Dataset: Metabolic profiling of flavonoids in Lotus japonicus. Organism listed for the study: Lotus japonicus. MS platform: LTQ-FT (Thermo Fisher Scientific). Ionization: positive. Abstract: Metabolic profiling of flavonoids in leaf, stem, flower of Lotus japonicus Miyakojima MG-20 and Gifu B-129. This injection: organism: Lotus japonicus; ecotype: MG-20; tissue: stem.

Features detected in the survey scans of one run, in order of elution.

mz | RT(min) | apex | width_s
617.134 | 33.86 | 2.0e5 | 3
596.157 | 33.86 | 1.2e5 | 7
595.165 | 33.90 | 4.2e6 | 11
297.583 | 33.90 | 4.5e5 | 10
1211.306 | 33.90 | 4.1e5 | 13
297.581 | 33.90 | 2.0e5 | 10
617.147 | 33.95 | 1.6e5 | 19
271.188 | 33.98 | 1.9e5 | 3
617.130 | 34.04 | 1.2e5 | 4
609.271 | 34.09 | 1.3e5 | 3
670.270 | 34.33 | 6.5e5 | 9
635.233 | 34.35 | 3.9e5 | 11
675.226 | 34.35 | 1.4e5 | 9
1123.632 | 34.36 | 5.9e5 | 4
235.180 | 34.36 | 1.8e5 | 3
609.267 | 34.40 | 1.6e5 | 3
1123.633 | 34.45 | 4.9e5 | 4
235.179 | 34.48 | 2.2e5 | 3
224.184 | 34.50 | 1.3e5 | 5
741.223 | 34.55 | 9.2e4 | 9
587.136 | 34.67 | 9.0e4 | 8
565.155 | 34.69 | 4.6e5 | 10
1123.637 | 34.70 | 6.4e5 | 2
378.035 | 34.80 | 1.3e5 | 15
271.190 | 34.89 | 2.4e5 | 3
786.302 | 34.99 | 1.7e5 | 10
741.223 | 35.13 | 1.1e5 | 9
609.266 | 35.19 | 1.7e5 | 4
1123.641 | 35.38 | 5.1e5 | 2
207.160 | 35.59 | 9.3e4 | 5
681.166 | 35.60 | 7.7e5 | 11
703.148 | 35.60 | 9.9e4 | 11
1123.645 | 35.80 | 5.1e5 | 2
609.273 | 35.83 | 2.2e5 | 3
492.244 | 35.85 | 2.9e5 | 11
457.207 | 35.85 | 9.0e4 | 10
1123.649 | 35.89 | 5.9e5 | 3
1123.740 | 35.92 | 4.4e5 | 3
827.260 | 35.96 | 9.0e4 | 12
1123.641 | 36.02 | 5.1e5 | 5
235.180 | 36.03 | 1.6e5 | 3
609.270 | 36.06 | 1.4e5 | 3
609.268 | 36.19 | 1.6e5 | 2
1125.635 | 36.24 | 1.6e5 | 5
207.162 | 36.25 | 1.1e5 | 4
235.180 | 36.30 | 1.6e5 | 3
1123.635 | 36.31 | 6.0e5 | 3
1125.614 | 36.31 | 1.2e5 | 4
492.244 | 36.35 | 3.1e5 | 10
756.271 | 36.37 | 9.2e4 | 10
224.188 | 36.61 | 9.7e4 | 5
1123.636 | 36.63 | 5.5e5 | 3
609.253 | 36.63 | 1.4e5 | 5
1125.649 | 36.64 | 1.6e5 | 3
579.171 | 36.68 | 4.8e6 | 13
289.586 | 36.68 | 5.1e5 | 12
289.584 | 36.68 | 2.3e5 | 14
433.112 | 36.69 | 3.2e5 | 9
725.229 | 36.70 | 2.5e5 | 10
1157.335 | 36.71 | 1.2e5 | 15
1179.316 | 36.73 | 2.8e5 | 17
601.153 | 36.77 | 9.7e4 | 21
1123.638 | 36.83 | 5.3e5 | 5
1125.640 | 36.86 | 1.1e5 | 3
751.244 | 36.87 | 1.3e5 | 10
786.281 | 36.88 | 1.6e5 | 11
1123.637 | 36.94 | 5.8e5 | 3
756.271 | 36.98 | 1.4e5 | 10
235.179 | 36.99 | 1.3e5 | 6
1125.650 | 37.35 | 1.9e5 | 3
1123.735 | 37.38 | 4.7e5 | 3
1123.632 | 37.39 | 6.9e5 | 3
761.254 | 37.41 | 2.2e5 | 3
756.271 | 37.41 | 1.5e6 | 12
721.234 | 37.41 | 1.0e6 | 13
378.136 | 37.41 | 1.3e5 | 12
1494.508 | 37.41 | 1.3e5 | 9
360.618 | 37.41 | 8.9e4 | 13
589.192 | 37.43 | 9.3e4 | 11
1125.650 | 37.44 | 1.3e5 | 5
609.266 | 37.45 | 1.8e5 | 4
762.211 | 37.45 | 1.1e5 | 3
761.226 | 37.46 | 3.2e5 | 13
758.277 | 37.46 | 1.3e5 | 12
1123.637 | 37.52 | 5.2e5 | 3
609.271 | 37.52 | 1.3e5 | 3
1123.634 | 37.64 | 7.5e5 | 6
863.257 | 37.71 | 1.9e5 | 14
841.276 | 37.73 | 9.3e5 | 13
1123.639 | 37.74 | 5.7e5 | 5
863.207 | 37.77 | 1.3e5 | 5
235.181 | 37.85 | 1.8e5 | 3
1123.744 | 37.91 | 3.3e5 | 4
235.182 | 38.07 | 1.7e5 | 3
619.202 | 38.09 | 9.5e4 | 14
654.239 | 38.10 | 1.6e5 | 14
609.272 | 38.14 | 9.6e4 | 4
1123.737 | 38.21 | 2.9e5 | 3
609.291 | 38.25 | 1.8e5 | 6
1123.632 | 38.41 | 4.2e5 | 3
1123.636 | 38.69 | 5.9e5 | 4
609.265 | 38.72 | 1.8e5 | 3
271.190 | 38.74 | 1.4e5 | 3
689.279 | 38.76 | 2.1e5 | 10
609.270 | 38.77 | 1.9e5 | 3
689.266 | 38.77 | 1.8e5 | 3
1123.637 | 38.80 | 4.2e5 | 4
667.297 | 38.83 | 7.5e5 | 13
1124.738 | 38.83 | 3.6e5 | 5
624.229 | 38.87 | 3.8e5 | 13
589.192 | 38.87 | 2.5e5 | 13
629.184 | 38.89 | 1.2e5 | 13
271.186 | 38.91 | 2.4e5 | 5
629.169 | 38.93 | 9.3e4 | 3
536.234 | 38.96 | 1.2e5 | 14
519.207 | 38.96 | 9.6e4 | 12
541.180 | 38.97 | 9.6e4 | 5
1123.632 | 39.02 | 6.7e5 | 3
1123.642 | 39.07 | 6.2e5 | 3
271.188 | 39.10 | 2.0e5 | 3
490.228 | 39.10 | 3.4e5 | 11
495.184 | 39.10 | 1.0e5 | 13
473.202 | 39.12 | 1.2e5 | 11
667.297 | 39.24 | 6.2e5 | 11
989.495 | 39.26 | 1.8e5 | 21
689.279 | 39.30 | 1.2e5 | 11
271.185 | 39.32 | 1.6e5 | 4
1123.632 | 39.33 | 6.1e5 | 3
668.282 | 39.33 | 1.9e5 | 3
1102.698 | 39.35 | 1.6e5 | 1660
1125.651 | 39.36 | 1.4e5 | 4
1253.616 | 39.37 | 6.0e5 | 11
959.521 | 39.37 | 1.8e5 | 10
1123.640 | 39.38 | 4.0e5 | 3
960.524 | 39.40 | 1.1e5 | 10
235.179 | 39.41 | 1.8e5 | 3
1123.641 | 39.44 | 3.9e5 | 3
1124.617 | 39.44 | 2.3e5 | 3
207.157 | 39.50 | 9.8e4 | 3
1239.599 | 39.59 | 1.0e5 | 10
746.307 | 39.60 | 1.2e5 | 10
1123.641 | 39.69 | 4.2e5 | 4
1123.637 | 39.83 | 6.3e5 | 2
271.188 | 39.86 | 1.4e5 | 3
609.263 | 39.93 | 2.1e5 | 4
1123.632 | 39.97 | 7.2e5 | 3
1125.646 | 40.03 | 1.9e5 | 5
235.182 | 40.07 | 1.8e5 | 5
388.160 | 40.11 | 5.2e5 | 7
378.035 | 40.11 | 2.5e5 | 3
1123.731 | 40.14 | 4.8e5 | 3
609.271 | 40.19 | 1.6e5 | 3
207.158 | 40.25 | 1.1e5 | 3
235.182 | 40.27 | 1.6e5 | 3
1123.644 | 40.33 | 4.1e5 | 4
1100.334 | 40.35 | 2.3e5 | 12
628.223 | 40.39 | 1.5e5 | 11
810.387 | 40.55 | 9.2e4 | 4
235.181 | 40.57 | 2.0e5 | 3
1123.729 | 40.60 | 9.7e5 | 3
224.184 | 40.60 | 1.9e5 | 3
1124.735 | 40.71 | 4.8e5 | 5
1339.616 | 40.71 | 3.3e5 | 11
1123.640 | 40.72 | 7.7e5 | 4
959.520 | 40.73 | 1.9e5 | 11
526.218 | 40.75 | 9.7e4 | 5
1123.640 | 40.86 | 3.6e5 | 2
1124.735 | 40.86 | 3.3e5 | 6
224.184 | 40.99 | 1.2e5 | 3
235.180 | 41.01 | 1.6e5 | 3
224.185 | 41.05 | 1.2e5 | 3
235.177 | 41.16 | 1.8e5 | 5
207.158 | 41.18 | 1.0e5 | 3
207.157 | 41.29 | 9.2e4 | 3
609.268 | 41.30 | 3.4e5 | 3
609.259 | 41.37 | 1.9e5 | 5
609.269 | 41.40 | 2.1e5 | 3
271.189 | 41.47 | 2.2e5 | 4
1123.636 | 41.49 | 7.9e5 | 4
667.297 | 41.54 | 9.4e4 | 12
1123.639 | 41.67 | 9.4e4 | 6
609.267 | 41.71 | 1.8e5 | 3
207.157 | 41.77 | 9.8e4 | 3
609.269 | 41.79 | 2.7e5 | 3
1123.646 | 41.80 | 7.5e5 | 3
609.266 | 41.88 | 1.5e5 | 3
810.399 | 41.88 | 1.1e5 | 3
1123.724 | 41.93 | 6.0e5 | 3
629.230 | 42.09 | 1.5e5 | 11
612.203 | 42.11 | 1.8e5 | 11
1123.642 | 42.19 | 7.7e5 | 5
810.392 | 42.19 | 9.8e4 | 3
1123.736 | 42.23 | 6.8e5 | 3
609.271 | 42.27 | 1.8e5 | 3
207.160 | 42.29 | 1.1e5 | 3
1123.632 | 42.52 | 7.4e5 | 8
609.264 | 42.54 | 1.5e5 | 3
271.187 | 42.57 | 2.1e5 | 2
224.184 | 42.57 | 1.9e5 | 3
667.297 | 42.59 | 1.1e5 | 12
1267.595 | 42.61 | 4.7e5 | 12
973.500 | 42.61 | 1.9e5 | 13
1123.642 | 42.63 | 7.6e5 | 3
249.208 | 42.68 | 2.5e5 | 3
1253.615 | 42.70 | 2.2e5 | 12
207.160 | 42.73 | 1.2e5 | 4
1123.649 | 42.74 | 5.6e5 | 5
271.188 | 42.77 | 1.7e5 | 3
609.265 | 42.77 | 1.7e5 | 3
943.526 | 42.83 | 9.2e4 | 11
1238.073 | 42.84 | 1.7e5 | 4
1123.646 | 42.85 | 7.2e5 | 3
1237.621 | 42.86 | 5.1e5 | 12
886.362 | 42.91 | 1.2e5 | 11
207.161 | 42.91 | 1.5e5 | 4
235.182 | 42.98 | 2.2e5 | 4
1123.736 | 43.01 | 5.2e5 | 3
609.268 | 43.01 | 1.5e5 | 4
1123.640 | 43.02 | 7.2e5 | 6
457.207 | 43.17 | 1.2e5 | 12
1125.621 | 43.18 | 1.4e5 | 7
271.187 | 43.24 | 1.9e5 | 3
1092.039 | 43.31 | 4.4e5 | 3
1125.652 | 43.31 | 1.8e5 | 5
1093.059 | 43.32 | 1.8e5 | 3
224.187 | 43.32 | 1.4e5 | 3
1102.548 | 43.32 | 1.2e5 | 3
946.509 | 43.36 | 9.9e4 | 12
1091.563 | 43.37 | 1.9e6 | 14
545.783 | 43.37 | 1.8e5 | 12
945.505 | 43.39 | 1.8e5 | 12
959.521 | 43.41 | 2.1e5 | 18
1092.058 | 43.41 | 6.3e5 | 3
1092.528 | 43.42 | 1.2e5 | 16
1113.545 | 43.42 | 1.0e5 | 18
1125.649 | 43.46 | 1.4e5 | 3
714.224 | 43.50 | 4.6e5 | 12
1123.638 | 43.51 | 6.3e5 | 3
1092.062 | 43.51 | 5.8e5 | 4
697.198 | 43.53 | 1.3e5 | 13
715.227 | 43.55 | 1.8e5 | 12
609.267 | 43.68 | 2.1e5 | 3
1123.579 | 43.73 | 5.6e5 | 3
1135.552 | 43.73 | 1.4e5 | 12
378.037 | 43.77 | 2.0e5 | 3
1077.547 | 43.78 | 2.5e5 | 12
1223.568 | 43.92 | 1.0e5 | 13
1123.643 | 44.15 | 5.1e5 | 3
609.264 | 44.17 | 1.9e5 | 3
1323.621 | 44.20 | 4.2e5 | 12
1077.547 | 44.22 | 1.2e5 | 13
235.180 | 44.23 | 2.1e5 | 3
943.526 | 44.23 | 1.5e5 | 13
609.266 | 44.32 | 2.0e5 | 3
1128.391 | 44.36 | 1.1e5 | 31
1123.640 | 44.41 | 7.2e5 | 3
560.234 | 44.42 | 9.4e4 | 11
235.177 | 44.46 | 1.2e5 | 3
1123.636 | 44.51 | 6.2e5 | 4
235.180 | 44.54 | 1.2e5 | 2
224.186 | 44.54 | 1.1e5 | 3
1125.639 | 44.57 | 1.1e5 | 3
1261.584 | 44.59 | 2.2e6 | 16
630.794 | 44.59 | 2.1e5 | 16
631.283 | 44.59 | 1.4e5 | 16
642.287 | 44.59 | 1.1e5 | 14
630.783 | 44.59 | 1.0e5 | 16
1263.040 | 44.60 | 3.9e5 | 6
1264.092 | 44.60 | 1.2e5 | 3
631.296 | 44.61 | 9.5e5 | 16
1283.567 | 44.61 | 1.2e5 | 19
1115.527 | 44.62 | 2.1e5 | 13
1099.532 | 44.64 | 1.3e5 | 16
953.474 | 44.65 | 4.0e5 | 15
777.442 | 44.67 | 1.0e5 | 16
632.275 | 44.68 | 2.8e5 | 3
1262.083 | 44.69 | 8.2e5 | 3
1263.047 | 44.71 | 2.4e5 | 5
1247.569 | 44.73 | 1.1e5 | 13
1123.638 | 44.76 | 7.1e5 | 5
1263.088 | 44.76 | 1.5e5 | 14
624.288 | 44.76 | 1.0e5 | 12
609.271 | 44.80 | 1.6e5 | 3
980.375 | 44.82 | 1.0e5 | 12
1124.619 | 44.97 | 5.1e5 | 4
235.182 | 45.02 | 1.9e5 | 3
1123.640 | 45.04 | 5.9e5 | 6
1247.569 | 45.04 | 1.1e5 | 13
609.269 | 45.05 | 1.7e5 | 4
1123.634 | 45.10 | 4.5e5 | 4
945.505 | 45.11 | 3.2e5 | 20
946.011 | 45.19 | 1.2e5 | 3
1124.740 | 45.22 | 3.9e5 | 3
609.256 | 45.24 | 1.6e5 | 4
1124.734 | 45.38 | 2.9e5 | 4
1123.646 | 45.41 | 7.7e5 | 8
271.187 | 45.49 | 2.8e5 | 3
609.266 | 45.52 | 2.1e5 | 3
1124.737 | 45.57 | 3.7e5 | 3
1123.643 | 45.65 | 5.8e5 | 3
271.189 | 45.65 | 2.0e5 | 3
1251.600 | 45.72 | 1.3e5 | 21
1124.742 | 45.76 | 4.3e5 | 3
1125.655 | 45.80 | 2.3e5 | 4
810.414 | 45.86 | 1.4e5 | 799
1123.676 | 45.97 | 9.3e5 | 1269
1262.084 | 46.10 | 1.7e5 | 3
1123.632 | 46.12 | 4.5e5 | 2
1261.584 | 46.15 | 4.5e5 | 17
631.296 | 46.20 | 2.4e5 | 15
1123.646 | 46.26 | 6.0e5 | 8
1124.680 | 46.37 | 6.5e5 | 758
271.187 | 46.37 | 2.9e5 | 5
610.267 | 46.37 | 9.1e4 | 4
1125.683 | 46.40 | 2.2e5 | 1270
1125.651 | 46.46 | 2.0e5 | 3
1123.640 | 46.49 | 6.6e5 | 3
207.157 | 46.59 | 9.3e4 | 3
651.302 | 46.62 | 1.6e5 | 12
1123.644 | 46.65 | 4.3e5 | 5
1123.635 | 46.74 | 5.4e5 | 4
609.264 | 46.90 | 1.6e5 | 3
609.266 | 46.95 | 2.6e5 | 3
235.182 | 46.95 | 2.3e5 | 4
1124.731 | 46.96 | 3.8e5 | 3
609.266 | 47.13 | 2.1e5 | 3
235.181 | 47.15 | 1.8e5 | 3
609.272 | 47.21 | 1.7e5 | 4
609.263 | 47.26 | 2.0e5 | 4
207.158 | 47.29 | 1.1e5 | 5
224.184 | 47.37 | 1.4e5 | 3
810.395 | 47.42 | 9.2e4 | 3
610.284 | 47.52 | 1.0e5 | 233
609.270 | 47.63 | 2.0e5 | 5
271.188 | 47.68 | 2.6e5 | 3
1124.749 | 47.74 | 3.7e5 | 3
235.178 | 47.76 | 2.2e5 | 4
609.264 | 47.81 | 2.6e5 | 4
271.188 | 47.81 | 2.5e5 | 3
810.386 | 48.01 | 1.1e5 | 3
609.299 | 48.03 | 2.1e5 | 5
1123.645 | 48.06 | 7.1e5 | 9
235.182 | 48.06 | 1.4e5 | 3
609.266 | 48.14 | 2.0e5 | 3
235.182 | 48.17 | 2.5e5 | 3
609.303 | 48.23 | 2.3e5 | 4
840.328 | 48.27 | 1.3e5 | 14
805.291 | 48.28 | 9.3e4 | 14
609.268 | 48.29 | 1.7e5 | 3
609.269 | 48.37 | 2.2e5 | 3
1123.630 | 48.43 | 7.0e5 | 2
235.183 | 48.51 | 2.3e5 | 3
609.266 | 48.51 | 1.7e5 | 3
609.266 | 48.65 | 2.3e5 | 3
235.179 | 48.67 | 2.2e5 | 2
1123.650 | 48.68 | 7.1e5 | 5
235.180 | 48.73 | 1.8e5 | 3
609.269 | 48.75 | 1.9e5 | 5
235.181 | 48.79 | 2.2e5 | 3
271.188 | 49.09 | 2.5e5 | 3
235.182 | 49.15 | 2.4e5 | 3
609.270 | 49.20 | 1.4e5 | 3
973.500 | 49.40 | 8.3e5 | 15
538.192 | 49.43 | 1.9e5 | 15
224.184 | 49.45 | 1.0e5 | 3
1123.640 | 49.51 | 8.3e5 | 4
207.158 | 49.61 | 9.0e4 | 4
1123.637 | 49.62 | 9.6e5 | 3
609.268 | 49.72 | 1.4e5 | 4
1125.728 | 49.78 | 1.5e5 | 2
1123.645 | 49.83 | 6.8e5 | 2
235.182 | 49.83 | 2.0e5 | 3
1123.650 | 49.94 | 7.6e5 | 5
609.260 | 51.24 | 4.2e5 | 3
610.282 | 51.24 | 1.4e5 | 4
480.986 | 51.36 | 1.1e5 | 3
609.268 | 51.38 | 3.3e5 | 3
609.273 | 51.50 | 2.9e5 | 3
480.986 | 51.55 | 1.4e5 | 3
478.973 | 51.58 | 1.3e5 | 4
1102.465 | 51.63 | 2.7e5 | 4
308.001 | 51.69 | 1.1e5 | 3
478.988 | 51.83 | 1.2e5 | 3
810.397 | 51.97 | 2.3e5 | 3
478.987 | 52.05 | 1.2e5 | 5
609.258 | 52.15 | 1.7e5 | 3
482.982 | 52.18 | 9.0e4 | 3
235.182 | 52.22 | 1.1e5 | 3
1101.402 | 52.36 | 8.5e5 | 4
810.398 | 52.36 | 2.5e5 | 3
478.975 | 52.50 | 1.8e5 | 4
480.981 | 52.63 | 1.9e5 | 3
610.276 | 52.65 | 1.2e5 | 5
308.000 | 52.65 | 1.1e5 | 3
609.267 | 52.68 | 2.3e5 | 3
482.982 | 52.72 | 9.5e4 | 3
478.987 | 52.82 | 1.4e5 | 3
482.979 | 52.82 | 1.1e5 | 3
609.267 | 52.90 | 4.3e5 | 3
308.001 | 52.93 | 1.1e5 | 2
